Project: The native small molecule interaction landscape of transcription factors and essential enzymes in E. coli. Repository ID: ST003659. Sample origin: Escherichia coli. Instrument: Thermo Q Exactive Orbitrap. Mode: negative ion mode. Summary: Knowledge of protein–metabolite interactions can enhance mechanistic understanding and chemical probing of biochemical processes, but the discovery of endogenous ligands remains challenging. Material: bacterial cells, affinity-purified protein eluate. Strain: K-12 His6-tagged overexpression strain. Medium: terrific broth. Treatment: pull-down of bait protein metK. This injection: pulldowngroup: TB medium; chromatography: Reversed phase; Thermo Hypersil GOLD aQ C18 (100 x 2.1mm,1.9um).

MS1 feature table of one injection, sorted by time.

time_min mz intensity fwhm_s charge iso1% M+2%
6.26 196.894 3.6e4 23 - - -
6.26 229.127 1.8e4 18 - - -
6.28 125.899 6.9e4 11 - - -
6.28 372.808 4.0e4 15 - - -
6.28 396.762 2.8e4 24 - - -
6.28 394.764 2.7e4 34 - - -
6.28 162.048 2.1e4 79 - - -
6.28 109.028 1.9e4 16 - - -
6.28 150.956 1.9e4 16 - - -
6.30 350.860 1.1e5 39 1 32 -
6.30 398.761 4.2e4 54 - - -
6.30 240.087 2.4e4 14 - - -
6.30 176.894 2.4e4 19 - - -
6.30 226.108 2.3e4 9 - - -
6.30 137.034 2.3e4 305 - - -
6.30 269.077 2.2e4 9 - - -
6.30 368.870 2.2e4 11 - - -
6.30 257.846 2.1e4 10 - - -
6.30 168.102 2.0e4 92 - - -
6.30 357.228 1.9e4 11 - - -
6.30 181.013 1.5e4 10 - - -
6.32 256.846 6.6e4 64 - - -
6.32 127.002 2.0e4 60 - - -
6.34 236.979 9.2e4 10 - - -
6.34 218.852 3.7e4 61 - - -
6.34 307.154 3.0e4 10 - - -
6.34 185.111 2.2e4 193 - - -
6.34 158.089 2.1e4 295 - - -
6.34 133.065 1.9e4 21 - - -
6.34 167.107 1.7e4 10 - - -
6.38 255.196 7.4e4 55 - - -
6.40 214.859 6.4e4 65 - - -
6.40 218.104 4.8e4 11 - - -
6.40 369.300 3.7e4 8 - - -
6.40 116.894 3.5e4 79 - - -
6.40 157.013 1.8e4 6 - - -
6.43 294.982 4.9e4 14 - - -
6.43 342.798 2.6e4 26 - - -
6.43 227.055 2.0e4 14 - - -
6.43 403.197 2.0e4 24 - - -
6.43 269.175 1.9e4 63 - - -
6.45 125.899 8.3e4 6 - - -
6.45 196.909 6.4e4 55 - - -
6.45 400.762 5.5e4 60 - - -
6.45 249.149 2.6e4 192 - - -
6.45 210.113 2.0e4 20 - - -
6.47 286.002 4.7e4 64 - - -
6.49 236.105 1.0e5 6 - - -
6.49 221.154 7.7e4 6 - - -
6.49 340.795 7.5e4 51 - - -
6.49 338.795 5.5e4 53 - - -
6.49 339.796 3.3e4 46 - - -
6.49 169.069 2.6e4 125 - - -
6.49 195.138 2.6e4 10 - - -
6.49 158.992 2.3e4 10 - - -
6.49 195.065 2.3e4 244 - - -
6.49 387.203 2.1e4 18 - - -
6.49 212.092 2.0e4 10 - - -
6.49 165.091 2.0e4 9 - - -
6.51 118.931 9.6e4 73 - - -
6.51 295.155 5.4e4 11 - - -
6.51 209.154 4.2e4 21 - - -
6.51 139.002 2.9e4 245 - - -
6.51 299.186 2.7e4 20 - - -
6.51 329.233 2.5e4 11 - - -
6.51 121.031 2.2e4 20 - - -
6.53 241.180 4.0e4 81 - - -
6.55 250.144 6.6e4 13 - - -
6.55 146.045 2.4e4 320 - - -
6.55 144.102 2.3e4 25 - - -
6.55 224.027 2.3e4 20 - - -
6.57 262.976 1.3e5 6 - - -
6.57 241.976 7.4e4 63 - - -
6.57 274.880 7.2e4 50 - - -
6.57 241.870 6.2e4 57 - - -
6.57 270.904 5.8e4 65 - - -
6.57 393.101 5.0e4 9 - - -
6.57 337.796 4.7e4 55 - - -
6.57 151.987 4.3e4 79 - - -
6.57 177.094 3.2e4 28 - - -
6.57 399.762 3.2e4 23 - - -
6.57 146.992 3.1e4 202 - - -
6.57 336.795 2.9e4 36 - - -
6.57 140.985 2.8e4 258 - - -
6.57 240.087 2.7e4 13 - - -
6.57 271.155 2.2e4 15 - - -
6.57 168.102 2.1e4 10 - - -
6.57 341.197 2.0e4 19 - - -
6.59 280.983 1.1e5 6 - - -
6.59 344.979 1.1e5 6 - - -
6.59 147.083 5.2e4 41 - - -
6.59 355.203 4.5e4 11 - - -
6.59 341.233 4.5e4 15 - - -
6.59 270.888 4.3e4 50 - - -
6.59 397.186 4.2e4 5 - - -
6.59 170.995 4.0e4 160 - - -
6.59 235.871 3.4e4 56 - - -
6.59 242.066 3.2e4 130 - - -
6.59 152.985 2.7e4 80 - - -
6.59 318.848 2.5e4 20 - - -
6.59 161.035 2.3e4 195 - - -
6.61 411.347 5.2e4 6 - - -
6.61 259.819 4.3e4 80 - - -
6.61 334.797 3.7e4 55 - - -
6.61 217.180 3.2e4 8 - - -
6.61 262.852 2.7e4 39 - - -
6.61 149.063 2.6e4 189 - - -
6.61 311.186 2.4e4 9 - - -
6.61 304.191 2.4e4 6 - - -
6.61 297.170 2.3e4 11 - - -
6.61 243.872 2.1e4 21 - - -
6.61 138.909 1.8e4 9 - - -
6.64 301.038 3.2e4 34 - - -
6.64 181.050 2.2e4 13 - - -
6.64 171.847 2.2e4 29 - - -
6.66 463.291 2.7e4 11 - - -
6.68 133.065 2.9e4 8 - - -
6.70 279.918 1.2e5 8 - - -
6.70 137.891 8.2e4 85 - - -
6.70 197.154 5.3e4 19 - - -
6.70 325.238 4.8e4 8 - - -
6.70 116.961 4.1e4 70 - - -
6.70 315.254 4.1e4 14 - - -
6.70 214.181 3.8e4 5 - - -
6.70 227.985 3.5e4 55 - - -
6.70 300.018 3.4e4 52 - - -
6.70 162.913 3.1e4 56 - - -
6.70 253.082 3.0e4 9 - - -
6.70 229.127 2.9e4 41 - - -
6.70 145.031 2.6e4 14 - - -
6.72 261.222 2.6e4 314 - - -
6.72 209.081 2.5e4 257 - - -
6.72 269.176 2.5e4 10 - - -
6.72 415.233 2.4e4 13 - - -
6.72 341.197 2.2e4 9 - - -
6.72 118.040 2.1e4 8 - - -
6.74 399.275 4.5e4 13 - - -
6.74 179.034 2.5e4 250 - - -
6.74 171.019 2.5e4 13 - - -
6.74 153.018 2.4e4 19 - - -
6.74 358.993 2.4e4 17 - - -
6.74 187.133 2.3e4 9 - - -
6.76 315.181 2.3e4 50 - - -
6.78 447.134 1.2e5 6 - - -
6.78 431.218 5.0e4 6 - - -
6.78 394.975 4.9e4 7 - - -
6.80 383.280 7.0e4 15 - - -
6.80 453.395 6.5e4 5 - - -
6.80 173.099 2.5e4 25 - - -
6.82 166.039 1.2e5 16 - - -
6.82 194.071 1.1e5 7 - - -
6.82 177.040 8.7e4 30 - - -
6.82 327.254 5.5e4 6 - - -
6.82 260.818 4.7e4 79 - - -
6.82 245.154 2.8e4 7 - - -
6.82 258.818 2.3e4 28 - - -
6.84 179.055 8.6e4 14 - - -
6.84 262.818 6.1e4 79 - - -
6.84 191.111 3.4e4 25 - - -
6.84 270.215 3.0e4 42 - - -
6.84 371.280 2.9e4 5 - - -
6.86 555.260 6.6e4 5 - - -
6.86 380.032 5.1e4 30 - - -
6.86 261.098 3.6e4 77 - - -
6.86 285.207 3.3e4 44 - - -
6.86 169.069 3.1e4 22 - - -
6.86 227.056 2.8e4 40 - - -
6.86 405.213 2.7e4 12 - - -
6.86 150.956 2.7e4 24 - - -
6.86 297.171 2.6e4 14 - - -
6.86 110.023 2.5e4 200 - - -
6.86 224.027 2.4e4 17 - - -
6.86 299.186 2.2e4 9 - - -
6.86 195.029 2.2e4 6 - - -
6.88 132.899 1.0e5 116 - - -
6.88 475.246 9.9e4 6 - - -
6.88 279.127 8.2e4 24 - - -
6.88 169.848 7.4e4 121 - - -
6.88 291.160 3.6e4 7 - - -
6.88 244.997 3.4e4 22 - - -
6.88 242.066 2.9e4 22 - - -
6.91 348.900 1.2e5 5 - - -
6.91 161.099 6.3e4 30 - - -
6.91 205.071 4.6e4 264 - - -
6.91 387.311 4.1e4 6 - - -
6.91 401.181 2.3e4 12 - - -
6.93 277.144 1.2e5 11 - - -
6.93 225.185 3.7e4 15 - - -
6.95 368.976 1.1e5 10 - - -
6.95 519.272 5.8e4 5 - - -
6.95 212.165 5.2e4 8 - - -
6.95 283.228 2.6e4 14 - - -
6.95 261.222 2.1e4 9 - - -
6.97 314.939 1.1e5 6 - - -
6.97 316.936 1.0e5 7 - - -
6.97 367.285 5.6e4 9 - - -
6.97 277.181 4.9e4 29 - - -
6.97 230.945 3.4e4 36 - - -
6.97 170.118 3.3e4 152 - - -
6.97 118.040 2.7e4 7 - - -
6.99 165.055 3.8e4 352 - - -
6.99 385.296 3.6e4 12 - - -
7.01 355.285 1.2e5 8 - - -
7.01 441.322 3.6e4 6 - - -
7.01 145.013 2.9e4 140 - - -
7.03 249.149 5.4e4 9 - - -
7.03 205.126 4.3e4 27 - - -
7.03 295.228 2.7e4 6 - - -
7.03 139.002 2.6e4 9 - - -
7.05 115.919 8.9e4 65 - - -
7.05 127.896 7.6e4 104 - - -
7.05 425.327 6.6e4 12 - - -
7.05 151.057 5.2e4 35 - - -
7.05 343.158 4.1e4 5 - - -
7.05 372.808 3.6e4 40 - - -
7.05 362.744 2.7e4 11 - - -
7.07 339.290 1.1e5 7 - - -
7.07 172.060 4.3e4 150 - - -
7.07 298.247 3.9e4 35 - - -
7.07 285.171 2.3e4 11 - - -
7.09 158.045 3.6e4 98 - - -
7.11 160.060 1.3e5 335 - - -
7.11 369.301 6.9e4 16 - - -
7.11 283.137 5.6e4 5 - - -
7.11 174.048 4.8e4 29 - - -
7.11 275.150 4.3e4 50 - - -
7.11 264.821 3.0e4 21 - - -
7.11 211.060 3.0e4 11 - - -
7.11 136.990 2.7e4 7 - - -
7.11 145.031 2.5e4 15 - - -
7.13 371.316 6.5e4 5 - - -
7.13 166.993 3.7e4 37 - - -
7.13 149.951 3.6e4 43 - - -
7.13 307.140 3.3e4 30 - - -
7.13 235.133 3.0e4 345 - - -
7.13 297.098 3.0e4 12 - - -
7.13 149.044 2.4e4 10 - - -
7.15 214.832 6.8e4 88 - - -
7.15 245.030 6.5e4 37 - - -
7.15 156.012 5.4e4 16 - - -
7.15 143.914 3.8e4 59 - - -
7.15 229.965 3.6e4 6 - - -
7.15 201.040 3.6e4 31 - - -
7.15 231.050 3.5e4 41 - - -
7.15 261.819 3.3e4 57 - - -
7.15 373.045 3.1e4 7 - - -
7.15 361.187 3.0e4 12 - - -
7.18 189.076 4.6e4 131 - - -
7.18 305.124 3.8e4 49 - - -
7.18 157.032 3.8e4 50 - - -
7.18 357.174 3.7e4 7 - - -
7.18 454.051 3.3e4 10 - - -
7.18 257.066 3.3e4 64 - - -
7.18 132.922 2.9e4 7 - - -
7.18 389.182 2.9e4 21 - - -
7.18 214.071 2.6e4 186 - - -
7.20 179.055 7.9e4 10 - - -
7.20 167.850 5.2e4 79 - - -
7.20 357.155 3.5e4 46 - - -
7.20 187.115 3.4e4 13 - - -
7.20 359.207 2.9e4 7 - - -
7.22 365.233 9.3e4 5 - - -
7.22 353.306 4.4e4 6 - - -
7.22 234.157 4.2e4 35 - - -
7.22 309.153 4.0e4 5 - - -
7.24 175.115 6.0e4 23 - - -
7.24 199.115 5.8e4 10 - - -
7.24 397.078 5.0e4 5 - - -
7.24 317.070 3.6e4 18 - - -
7.24 383.171 2.7e4 7 - - -
7.26 305.140 1.1e5 6 - - -
7.26 445.258 1.1e5 6 - - -
7.26 466.247 9.8e4 7 - - -
7.26 349.130 8.6e4 6 - - -
7.26 657.210 7.2e4 6 - - -
7.26 385.223 4.5e4 30 - - -
7.26 413.218 3.9e4 30 - - -
7.26 197.154 2.6e4 10 - - -
7.27 673.419 8.8e4 10 1 54 -
7.27 409.331 6.0e4 5 - - -
7.29 405.065 5.3e4 13 - - -
7.29 701.415 4.7e4 5 - - -
7.29 226.006 4.6e4 43 - - -
7.29 219.142 4.5e4 27 - - -
7.29 211.060 2.8e4 16 - - -
7.31 412.176 1.2e5 5 1 38 -
7.31 175.075 1.0e5 6 - - -
7.31 205.086 1.0e5 6 - - -
7.31 316.779 4.2e4 25 - - -
7.31 303.018 3.8e4 27 - - -
7.31 149.023 3.4e4 25 - - -
7.34 294.830 1.3e5 14 - - -
7.34 301.005 1.2e5 33 - - -
7.34 192.910 5.3e4 11 - - -
7.34 256.820 4.2e4 70 - - -
7.34 205.071 3.5e4 28 - - -
7.34 146.986 3.3e4 23 - - -
7.34 257.066 2.7e4 6 - - -
7.36 467.373 5.6e4 13 - - -
7.36 151.987 3.4e4 11 - - -
7.38 411.093 7.6e4 5 - - -
7.38 353.160 3.1e4 16 - - -
7.38 367.285 2.9e4 6 - - -
7.40 243.018 4.6e4 20 - - -
7.40 385.186 4.2e4 57 - - -
7.40 325.165 4.0e4 63 - - -
7.42 229.965 4.4e4 10 - - -
7.42 189.131 4.0e4 16 - - -
7.42 158.045 3.6e4 13 - - -
7.42 230.962 3.5e4 7 - - -
7.44 285.171 4.8e4 20 - - -
7.44 315.058 4.4e4 10 - - -
7.44 343.230 4.4e4 54 - - -
7.44 401.218 3.9e4 7 - - -
7.44 200.173 3.8e4 7 - - -
7.44 339.144 3.5e4 8 - - -
7.44 235.133 3.2e4 11 - - -
7.46 212.834 7.7e4 71 - - -
7.46 219.087 7.2e4 167 - - -
7.46 375.024 6.8e4 37 - - -
7.46 169.016 5.1e4 76 - - -
7.46 149.955 5.0e4 106 - - -
7.46 174.954 4.8e4 29 - - -
7.46 157.032 4.7e4 8 - - -
7.46 225.149 4.7e4 61 - - -
7.46 265.032 4.4e4 7 - - -
7.46 325.129 4.4e4 20 - - -
7.46 339.181 4.0e4 34 - - -
7.46 315.108 3.7e4 40 - - -
7.46 172.060 3.6e4 19 - - -
7.46 114.055 3.5e4 14 - - -
7.46 209.154 3.4e4 32 - - -
7.46 369.155 3.4e4 11 - - -
7.46 311.113 3.3e4 29 - - -
7.46 227.055 3.0e4 13 - - -
7.48 149.096 4.7e4 16 - - -
7.48 193.086 4.0e4 80 - - -
7.48 155.946 3.9e4 10 - - -
7.48 413.217 3.7e4 11 - - -
7.50 223.133 5.9e4 76 - - -
7.50 284.974 3.2e4 19 - - -
7.52 337.184 5.4e4 7 - - -
7.54 468.243 7.0e4 7 - - -
7.54 708.454 6.9e4 6 - - -
7.54 409.166 6.1e4 5 - - -
7.54 499.149 5.2e4 6 - - -
7.54 194.988 3.7e4 7 - - -
7.54 277.180 3.3e4 18 - - -
7.56 397.225 1.3e5 5 - - -
7.56 311.974 7.3e4 24 - - -
7.56 733.453 4.6e4 6 - - -
7.57 270.812 4.3e4 34 - - -
7.57 181.035 4.1e4 8 - - -
7.60 414.200 1.2e5 6 - - -
7.60 219.102 9.0e4 6 - - -
7.60 297.279 4.9e4 7 - - -
7.60 164.060 4.8e4 22 - - -
7.60 158.081 3.2e4 6 - - -
7.62 349.205 1.2e5 5 - - -
7.62 355.140 3.1e4 7 - - -
7.64 470.261 8.9e4 32 1 47 -
7.66 359.262 1.2e5 30 - - -
7.66 439.125 5.1e4 7 - - -
7.66 200.173 3.4e4 8 - - -
7.66 391.251 3.3e4 7 - - -
7.68 125.899 1.1e5 16 - - -
7.68 439.379 1.0e5 8 - - -
7.68 393.249 6.4e4 5 - - -
7.68 110.974 3.1e4 8 - - -
7.74 341.180 4.2e4 5 - - -
7.74 247.173 4.1e4 10 - - -
7.74 325.129 3.9e4 10 - - -
7.76 252.058 8.6e4 7 - - -
7.76 253.056 7.4e4 5 - - -
7.76 211.061 2.8e4 6 - - -
7.78 119.024 3.3e4 8 - - -
7.80 353.215 1.1e5 7 - - -
7.80 335.171 8.7e4 102 - - -
7.80 247.009 5.9e4 300 - - -
7.80 227.055 5.1e4 10 - - -
7.80 293.124 4.9e4 56 - - -
7.80 405.213 4.7e4 65 - - -
7.80 319.139 4.4e4 10 - - -
7.80 183.138 4.3e4 64 - - -
7.80 498.255 3.9e4 19 - - -
7.80 173.117 3.9e4 14 - - -
7.80 381.337 3.8e4 11 - - -
7.80 230.985 3.7e4 11 - - -
7.82 364.270 1.2e5 12 - - -
7.82 349.186 5.8e4 61 - - -
7.82 475.178 5.0e4 22 - - -
7.82 407.229 4.9e4 38 - - -
7.82 172.060 4.7e4 14 - - -
7.82 177.091 4.3e4 102 - - -
7.82 397.187 4.2e4 5 - - -
7.82 145.013 3.6e4 16 - - -
7.82 281.103 3.4e4 20 - - -
7.84 200.056 7.5e4 172 - - -
7.84 247.118 3.9e4 16 - - -
7.84 295.118 3.6e4 7 - - -
